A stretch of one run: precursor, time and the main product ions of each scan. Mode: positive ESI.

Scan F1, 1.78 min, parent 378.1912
70.011 (5)
110.027 (15)
116.028 (21)
119.007 (3)
120.039 (7)
129.062 (3)
136.037 (100)
137.041 (8)
173.060 (3)
176.051 (7)
215.113 (3)
221.078 (20)
235.121 (19)
236.124 (3)
249.076 (8)
269.143 (2)

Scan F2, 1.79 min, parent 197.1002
70.011 (39)
70.905 (2)
72.028 (14)
72.884 (7)
82.014 (2)
84.031 (11)
90.899 (4)
98.013 (21)
98.929 (22)
100.029 (11)
103.008 (5)
111.942 (5)
111.984 (3)
116.944 (11)
120.039 (8)
124.071 (39)
125.077 (5)
126.040 (4)
127.046 (5)
132.920 (30)
134.957 (5)
137.032 (3)
138.029 (5)
141.102 (13)
142.917 (8)
150.933 (34)
152.071 (3)
153.031 (21)
154.039 (100)
155.043 (13)
155.940 (5)
168.948 (3)
169.100 (23)
173.953 (3)
180.070 (5)
197.100 (44)

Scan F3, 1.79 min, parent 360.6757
70.011 (21)
83.995 (13)
84.031 (20)
86.046 (16)
110.027 (100)
111.029 (8)
116.028 (60)
129.063 (93)
130.064 (6)
156.043 (15)
163.006 (5)
166.027 (13)
176.086 (20)
181.030 (14)
197.100 (9)
199.080 (20)
207.121 (5)
209.067 (5)
221.111 (6)
223.129 (13)
226.094 (22)
227.043 (5)
227.079 (12)
234.101 (9)
235.095 (10)
243.111 (13)
244.108 (11)
251.128 (10)
252.134 (5)
253.107 (10)
289.143 (17)
319.126 (6)
335.079 (5)
337.137 (14)
355.150 (9)
360.675 (8)

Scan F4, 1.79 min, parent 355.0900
116.991 (3)
135.006 (13)
144.992 (14)
163.006 (100)
164.009 (9)

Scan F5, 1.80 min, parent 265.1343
70.011 (10)
72.027 (38)
83.994 (2)
84.032 (11)
86.048 (8)
91.005 (5)
96.033 (2)
98.929 (3)
102.922 (2)
103.009 (6)
110.027 (15)
116.025 (2)
119.008 (3)
120.039 (100)
121.042 (12)
122.031 (2)
124.041 (3)
129.063 (8)
130.046 (3)
131.011 (2)
134.939 (3)
135.004 (5)
136.036 (10)
144.994 (3)
150.058 (3)
156.043 (5)
163.006 (15)
164.086 (3)
166.054 (19)
175.055 (3)
180.073 (3)
185.962 (4)
202.993 (3)
207.038 (3)
216.106 (2)
244.144 (2)

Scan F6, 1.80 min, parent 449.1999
70.011 (8)
74.007 (5)
83.995 (7)
86.047 (9)
104.008 (67)
112.034 (7)
116.028 (77)
117.031 (5)
120.039 (8)
129.062 (10)
130.047 (51)
136.038 (8)
141.028 (30)
157.062 (23)
158.061 (6)
159.042 (10)
163.006 (35)
167.048 (7)
173.095 (6)
175.077 (80)
176.081 (5)
176.959 (7)
185.062 (100)
186.065 (11)
194.971 (12)
197.100 (6)
199.081 (12)
203.075 (52)
204.077 (6)
205.073 (13)
244.092 (7)
247.089 (38)
249.082 (6)
263.088 (5)
273.007 (5)
316.117 (10)

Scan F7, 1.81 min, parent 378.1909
70.011 (4)
72.028 (3)
91.006 (2)
110.027 (13)
116.028 (21)
119.007 (3)
120.039 (6)
127.046 (2)
129.063 (2)
136.037 (100)
137.041 (10)
163.005 (3)
173.059 (4)
176.050 (8)
190.093 (3)
215.113 (2)
221.078 (14)
230.090 (2)
235.120 (18)
249.076 (8)

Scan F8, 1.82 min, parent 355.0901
70.011 (2)
116.991 (4)
135.006 (15)
144.992 (12)
163.006 (100)
164.009 (10)

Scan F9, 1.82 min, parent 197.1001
70.011 (41)
70.906 (4)
72.028 (10)
72.885 (6)
84.033 (6)
90.900 (8)
98.013 (24)
98.929 (19)
100.030 (8)
100.898 (4)
111.983 (4)
116.944 (9)
120.039 (5)
124.071 (44)
126.037 (5)
127.050 (4)
132.920 (27)
134.959 (3)
137.033 (5)
138.028 (3)
141.100 (17)
142.916 (13)
150.933 (37)
152.071 (3)
152.971 (3)
153.031 (13)
154.039 (100)
155.043 (10)
155.937 (3)
168.946 (4)
169.101 (41)
170.103 (5)
173.954 (3)
180.072 (6)
195.082 (3)
197.100 (45)

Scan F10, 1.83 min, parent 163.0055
72.885 (5)
88.990 (100)
89.993 (10)
95.997 (6)
102.925 (5)
116.991 (51)
120.041 (6)
135.005 (36)
140.978 (6)
145.039 (7)
146.044 (4)
161.079 (5)

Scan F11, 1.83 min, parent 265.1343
70.011 (7)
72.028 (40)
84.030 (11)
86.046 (6)
91.006 (10)
92.998 (3)
95.011 (3)
95.998 (5)
98.013 (3)
103.008 (9)
107.006 (5)
110.027 (26)
116.028 (3)
116.992 (3)
119.009 (3)
120.039 (100)
121.041 (6)
126.014 (3)
129.061 (6)
135.005 (9)
136.038 (10)
143.046 (3)
144.993 (6)
147.025 (3)
150.056 (3)
156.044 (3)
157.041 (3)
163.006 (23)
164.011 (3)
166.054 (15)
175.054 (4)
178.066 (4)
203.052 (3)
207.040 (5)
221.113 (4)
230.992 (3)

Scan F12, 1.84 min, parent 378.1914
70.012 (5)
72.029 (3)
86.011 (2)
91.006 (3)
110.027 (6)
116.028 (23)
117.032 (2)
119.007 (4)
120.039 (8)
127.048 (3)
129.062 (3)
136.037 (100)
137.041 (8)
155.048 (3)
163.006 (4)
173.059 (5)
176.049 (4)
221.078 (7)
235.120 (19)
236.126 (3)
249.076 (3)

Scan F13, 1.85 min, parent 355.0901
116.991 (3)
135.005 (15)
144.992 (13)
163.006 (100)
164.009 (9)

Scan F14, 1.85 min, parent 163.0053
62.965 (9)
79.003 (7)
80.964 (5)
88.990 (100)
89.993 (11)
94.962 (6)
95.996 (9)
107.002 (5)
116.991 (36)
120.039 (4)
120.966 (6)
132.023 (5)
135.005 (31)
136.015 (4)
138.980 (6)
163.008 (5)

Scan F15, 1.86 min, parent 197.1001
70.011 (32)
70.903 (12)
72.028 (12)
72.883 (13)
84.032 (6)
90.899 (23)
98.014 (33)
98.929 (39)
100.030 (13)
111.939 (6)
116.944 (23)
120.039 (14)
123.002 (6)
123.050 (9)
124.071 (52)
126.039 (9)
129.956 (6)
130.924 (6)
132.919 (76)
134.940 (5)
134.958 (13)
137.034 (6)
138.028 (6)
141.101 (17)
142.917 (12)
150.932 (59)
152.070 (6)
152.972 (9)
153.032 (7)
154.039 (100)
155.043 (11)
155.938 (6)
168.946 (7)
169.101 (31)
173.950 (8)
197.101 (51)

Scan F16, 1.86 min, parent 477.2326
68.981 (3)
70.011 (9)
86.047 (4)
101.025 (3)
113.028 (3)
120.039 (4)
123.999 (4)
129.063 (5)
136.038 (2)
139.049 (2)
141.029 (2)
150.019 (32)
151.027 (36)
152.031 (5)
157.063 (31)
158.064 (3)
163.005 (12)
167.049 (4)
168.033 (19)
169.038 (2)
171.044 (2)
181.065 (2)
183.118 (4)
185.063 (5)
188.008 (3)
205.038 (2)
210.096 (3)
214.027 (27)
215.030 (3)
229.130 (100)
230.134 (12)
245.055 (2)
249.069 (19)
312.177 (3)
413.231 (5)
474.299 (2)

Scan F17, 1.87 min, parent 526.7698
70.012 (9)
86.047 (6)
110.027 (36)
129.062 (11)
138.027 (5)
155.046 (7)
163.005 (54)
164.009 (5)
178.101 (5)
197.099 (4)
203.075 (100)
204.077 (8)
223.130 (35)
239.128 (5)
240.113 (5)
244.105 (11)
244.142 (5)
251.128 (15)
257.140 (5)
287.976 (4)
302.153 (5)
341.205 (10)
361.185 (19)
376.182 (12)
376.680 (4)
379.198 (8)
408.007 (5)
411.718 (12)
412.220 (8)
424.710 (13)
425.211 (7)
425.717 (8)
429.062 (4)
460.245 (5)
501.230 (5)
526.770 (11)

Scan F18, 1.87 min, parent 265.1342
70.011 (26)
72.027 (32)
83.996 (7)
84.030 (17)
86.047 (19)
91.005 (20)
98.014 (6)
103.008 (14)
110.027 (35)
116.993 (9)
119.008 (9)
120.039 (100)
120.937 (7)
121.042 (9)
129.064 (10)
130.026 (17)
130.047 (9)
135.006 (19)
136.035 (14)
144.993 (8)
146.021 (7)
146.940 (6)
147.073 (13)
150.917 (6)
157.074 (6)
157.100 (11)
162.985 (9)
163.007 (41)
166.053 (8)
175.057 (15)
180.998 (9)
200.991 (6)
207.038 (9)
220.079 (6)
234.949 (7)
244.142 (10)

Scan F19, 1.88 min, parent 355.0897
116.991 (5)
135.006 (15)
144.992 (13)
163.006 (100)
164.009 (8)

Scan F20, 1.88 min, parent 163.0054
62.969 (4)
76.987 (3)
79.002 (4)
88.990 (100)
89.994 (8)
100.969 (4)
107.007 (5)
116.991 (33)
117.996 (4)
120.039 (8)
122.962 (4)
134.021 (3)
135.005 (27)
136.006 (5)
140.979 (4)
145.940 (5)
146.049 (7)
148.036 (3)
163.003 (9)

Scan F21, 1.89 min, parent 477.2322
68.980 (2)
70.011 (10)
74.007 (5)
86.047 (3)
101.026 (2)
113.027 (2)
120.040 (2)
123.999 (6)
129.063 (3)
150.019 (30)
151.027 (39)
152.031 (4)
157.063 (32)
158.065 (4)
163.005 (7)
167.048 (5)
168.033 (23)
169.036 (3)
183.120 (4)
185.062 (5)
201.095 (4)
210.097 (3)
214.028 (27)
215.029 (3)
229.097 (2)
229.131 (100)
230.133 (14)
249.068 (20)
250.071 (2)
312.174 (2)
321.023 (2)
338.156 (3)
369.200 (3)
376.176 (2)
413.230 (4)

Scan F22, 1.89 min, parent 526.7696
70.011 (11)
86.048 (5)
110.027 (27)
129.063 (12)
155.047 (10)
163.006 (59)
164.010 (5)
171.044 (5)
185.062 (5)
187.078 (7)
203.075 (100)
204.078 (13)
223.131 (40)
224.132 (4)
240.113 (9)
242.128 (5)
244.106 (5)
244.143 (5)
245.054 (6)
251.129 (20)
287.975 (7)
302.152 (4)
333.021 (5)
341.205 (9)
361.185 (13)
376.178 (15)
379.198 (9)
408.004 (5)
411.722 (12)
412.220 (6)
424.708 (10)
425.208 (8)
425.714 (5)
501.226 (7)
507.301 (4)
526.770 (13)

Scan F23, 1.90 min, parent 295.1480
70.012 (3)
84.030 (3)
86.046 (3)
91.006 (13)
98.929 (6)
107.005 (3)
110.028 (3)
118.023 (3)
119.007 (17)
120.038 (2)
129.062 (4)
132.918 (2)
136.037 (100)
137.040 (7)
167.049 (2)
176.956 (3)
194.970 (4)

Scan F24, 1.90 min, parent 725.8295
84.978 (3)
127.000 (4)
135.004 (2)
145.012 (5)
155.047 (4)
163.005 (100)
164.010 (9)
187.078 (18)
244.106 (5)
268.113 (4)
286.123 (2)
325.137 (3)
355.089 (15)
356.092 (3)
357.163 (18)
371.217 (11)
374.066 (17)
377.072 (24)
454.223 (25)
455.227 (7)
511.248 (23)
512.245 (6)
517.215 (5)
551.119 (3)
554.765 (3)
563.768 (10)
564.272 (7)
585.114 (6)
610.321 (4)
616.294 (6)
617.302 (3)
644.803 (7)
645.298 (3)
645.807 (3)
673.315 (5)
725.830 (3)

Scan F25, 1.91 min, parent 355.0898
116.992 (4)
135.005 (15)
144.991 (13)
163.005 (100)
164.009 (10)

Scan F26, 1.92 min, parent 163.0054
61.957 (5)
88.990 (100)
89.993 (4)
95.997 (4)
103.008 (5)
104.998 (4)
107.005 (8)
115.963 (3)
116.991 (29)
118.001 (3)
120.039 (7)
121.977 (3)
135.005 (33)
138.983 (4)
144.993 (6)
163.003 (10)

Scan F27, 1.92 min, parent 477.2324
68.979 (3)
70.011 (13)
74.007 (5)
101.024 (2)
110.029 (2)
113.028 (3)
123.998 (5)
129.063 (4)
141.029 (4)
150.019 (36)
151.027 (36)
152.030 (2)
157.063 (36)
158.065 (3)
163.006 (13)
167.049 (4)
168.033 (24)
169.035 (2)
181.067 (3)
183.118 (4)
185.063 (7)
188.011 (2)
205.039 (2)
210.097 (3)
214.027 (26)
215.031 (3)
229.096 (2)
229.130 (100)
230.134 (14)
249.069 (19)
250.072 (2)
312.174 (4)
338.156 (2)
369.203 (3)
376.182 (2)
413.234 (4)

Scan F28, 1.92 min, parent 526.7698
70.011 (10)
84.031 (5)
86.047 (5)
110.028 (21)
129.063 (11)
155.048 (7)
156.042 (4)
163.005 (42)
164.009 (5)
178.103 (5)
187.077 (14)
203.075 (100)
204.078 (12)
223.131 (32)
240.113 (8)
244.106 (5)
244.142 (5)
251.131 (17)
287.974 (6)
329.971 (4)
333.014 (5)
341.203 (9)
361.184 (12)
362.188 (6)
376.181 (10)
379.199 (8)
408.008 (6)
409.009 (5)
411.719 (9)
412.224 (7)
424.710 (7)
425.206 (4)
429.063 (6)
484.201 (6)
501.230 (4)
526.770 (12)

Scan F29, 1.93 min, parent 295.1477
84.031 (6)
86.010 (3)
86.045 (3)
91.006 (18)
98.928 (9)
110.027 (4)
116.943 (5)
119.007 (17)
120.038 (5)
127.045 (2)
129.063 (6)
132.920 (3)
134.956 (2)
136.037 (100)
137.041 (7)
150.933 (4)
167.050 (3)
176.961 (6)
194.971 (9)
212.985 (2)
236.958 (2)

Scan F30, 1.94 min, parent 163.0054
62.967 (8)
79.003 (5)
86.011 (6)
88.990 (100)
89.994 (8)
94.962 (4)
95.999 (4)
104.999 (5)
107.006 (6)
110.017 (4)
115.964 (4)
116.991 (29)
118.025 (4)
135.005 (49)
161.075 (4)
163.008 (3)

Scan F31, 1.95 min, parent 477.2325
68.980 (3)
70.011 (11)
74.007 (4)
86.047 (3)
110.027 (3)
113.028 (3)
120.040 (3)
123.998 (7)
129.062 (6)
139.050 (3)
141.030 (2)
150.019 (37)
151.027 (32)
152.029 (5)
157.063 (38)
163.005 (9)
167.051 (4)
168.033 (21)
169.034 (3)
183.119 (4)
185.062 (7)
188.008 (3)
210.098 (3)
214.027 (29)
215.032 (2)
217.061 (2)
229.131 (100)
230.134 (13)
249.070 (21)
250.071 (3)
312.177 (5)
321.024 (3)
369.201 (3)
376.179 (2)
413.232 (2)

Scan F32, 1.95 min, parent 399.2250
70.011 (6)
83.994 (6)
84.030 (5)
86.047 (8)
110.027 (18)
112.043 (9)
113.027 (5)
115.044 (9)
116.028 (10)
129.025 (7)
129.063 (13)
132.062 (7)
140.044 (4)
154.026 (6)
155.046 (3)
156.042 (3)
158.057 (4)
163.004 (6)
181.067 (12)
206.063 (3)
208.080 (3)
209.065 (26)
210.067 (3)
223.094 (4)
226.096 (6)
227.078 (7)
229.130 (7)
240.123 (9)
251.092 (11)
268.120 (11)
269.106 (8)
271.156 (11)
286.132 (100)
287.136 (12)
340.173 (5)
399.226 (72)

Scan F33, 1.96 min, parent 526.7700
70.011 (11)
86.010 (5)
110.028 (28)
127.046 (6)
129.062 (12)
155.047 (10)
163.005 (61)
178.104 (5)
187.077 (14)
203.075 (100)
204.079 (9)
212.076 (5)
223.130 (33)
224.134 (7)
240.112 (6)
244.143 (6)
251.127 (22)
268.112 (5)
275.955 (4)
287.974 (6)
302.153 (11)
325.136 (5)
341.207 (11)
349.133 (5)
361.185 (17)
376.179 (15)
376.681 (6)
379.200 (6)
408.007 (6)
409.010 (7)
411.719 (10)
412.219 (8)
424.707 (10)
425.214 (8)
429.069 (6)
526.771 (14)

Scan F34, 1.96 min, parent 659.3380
72.027 (20)
129.064 (19)
132.038 (42)
157.062 (15)
163.005 (51)
171.043 (14)
171.081 (35)
214.092 (15)
226.058 (24)
241.059 (14)
243.086 (73)
244.076 (13)
258.089 (28)
259.073 (27)
270.162 (31)
271.120 (23)
276.101 (44)
288.150 (13)
314.081 (18)
329.165 (15)
338.085 (15)
339.189 (27)
355.112 (31)
356.097 (28)
373.123 (53)
373.196 (30)
384.213 (46)
390.152 (59)
399.189 (18)
401.241 (23)
495.251 (19)
512.280 (20)
529.223 (13)
642.315 (30)
643.306 (32)
659.337 (100)

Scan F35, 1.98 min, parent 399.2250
70.011 (5)
83.994 (8)
84.031 (3)
86.047 (9)
95.013 (5)
110.028 (14)
112.043 (12)
115.043 (9)
116.028 (8)
129.026 (8)
129.063 (9)
132.064 (6)
154.027 (4)
156.042 (3)
158.058 (3)
163.005 (4)
175.087 (3)
181.067 (17)
206.065 (4)
209.065 (31)
210.069 (3)
223.094 (4)
226.094 (6)
227.080 (6)
229.133 (4)
240.123 (9)
251.093 (13)
252.078 (4)
268.119 (16)
269.105 (7)
271.158 (10)
286.133 (100)
287.136 (14)
289.139 (3)
340.176 (3)
399.225 (65)

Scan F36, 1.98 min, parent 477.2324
70.011 (9)
72.027 (3)
84.030 (3)
86.047 (4)
101.025 (4)
102.009 (3)
113.027 (3)
123.999 (6)
127.046 (4)
129.063 (9)
136.037 (5)
150.019 (34)
151.027 (34)
152.030 (4)
155.048 (4)
157.062 (44)
158.066 (5)
163.006 (12)
167.048 (6)
168.033 (20)
171.044 (5)
183.118 (5)
185.061 (6)
188.008 (3)
205.038 (4)
214.027 (25)
215.028 (4)
217.057 (3)
229.130 (100)
230.134 (14)
245.059 (3)
249.068 (19)
312.173 (5)
369.201 (4)
396.204 (3)
413.231 (6)

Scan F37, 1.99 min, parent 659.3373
72.028 (11)
86.048 (14)
132.037 (23)
157.063 (19)
163.005 (40)
171.080 (34)
214.092 (15)
226.057 (18)
241.058 (11)
243.086 (71)
244.087 (12)
258.086 (43)
259.071 (28)
270.163 (26)
271.121 (25)
276.099 (36)
314.083 (24)
329.166 (12)
338.086 (17)
339.190 (22)
342.163 (12)
355.113 (39)
356.097 (29)
367.185 (16)
373.124 (58)
373.197 (18)
374.127 (12)
384.214 (57)
385.213 (19)
390.151 (66)
401.240 (21)
495.249 (14)
512.278 (30)
642.314 (20)
643.307 (31)
659.338 (100)

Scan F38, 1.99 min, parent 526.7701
70.011 (11)
86.047 (9)
110.028 (26)
127.047 (10)
129.064 (11)
155.047 (18)
163.006 (55)
171.044 (5)
178.102 (6)
183.117 (7)
187.079 (9)
203.075 (100)
204.077 (7)
217.093 (14)
223.130 (29)
224.135 (8)
240.111 (15)
244.108 (5)
251.129 (19)
302.153 (9)
312.177 (8)
318.152 (8)
339.187 (6)
341.205 (8)
349.130 (8)
361.180 (14)
376.178 (13)
376.684 (5)
379.198 (8)
408.011 (6)
411.717 (14)
412.217 (5)
424.711 (8)
425.212 (8)
429.063 (5)
526.772 (13)

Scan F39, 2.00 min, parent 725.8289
84.978 (8)
126.999 (11)
127.048 (5)
145.013 (11)
145.061 (9)
155.047 (6)
163.006 (100)
164.009 (8)
187.078 (52)
188.082 (8)
244.105 (9)
268.108 (6)
355.090 (13)
357.166 (39)
358.166 (9)
360.669 (7)
371.217 (17)
374.065 (9)
377.073 (21)
399.227 (6)
454.223 (49)
455.227 (12)
511.246 (51)
512.252 (10)
517.220 (13)
563.772 (19)
564.275 (12)
585.111 (6)
610.312 (7)
616.293 (25)
617.294 (7)
644.803 (12)
645.305 (9)
673.316 (12)
723.371 (6)
725.832 (10)

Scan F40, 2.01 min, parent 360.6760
70.011 (17)
83.995 (9)
84.031 (23)
86.048 (11)
110.028 (100)
111.031 (9)
116.028 (68)
117.033 (3)
129.063 (92)
130.066 (6)
139.013 (4)
139.049 (4)
156.042 (15)
166.028 (14)
176.087 (25)
181.030 (12)
199.044 (4)
199.079 (3)
207.123 (6)
209.066 (4)
221.115 (5)
223.130 (11)
224.150 (3)
226.094 (20)
227.042 (4)
233.115 (4)
234.101 (6)
235.097 (10)
244.108 (9)
251.128 (14)
253.108 (10)
289.140 (16)
337.137 (11)
351.237 (3)
355.150 (10)
360.677 (6)

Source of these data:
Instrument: impact HD
Setting: anaerobic
Treatment: coffee extract
Extract: 50% methanol-water
Time: 48 h
Run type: medium control
Medium: diluted BHI
Dataset: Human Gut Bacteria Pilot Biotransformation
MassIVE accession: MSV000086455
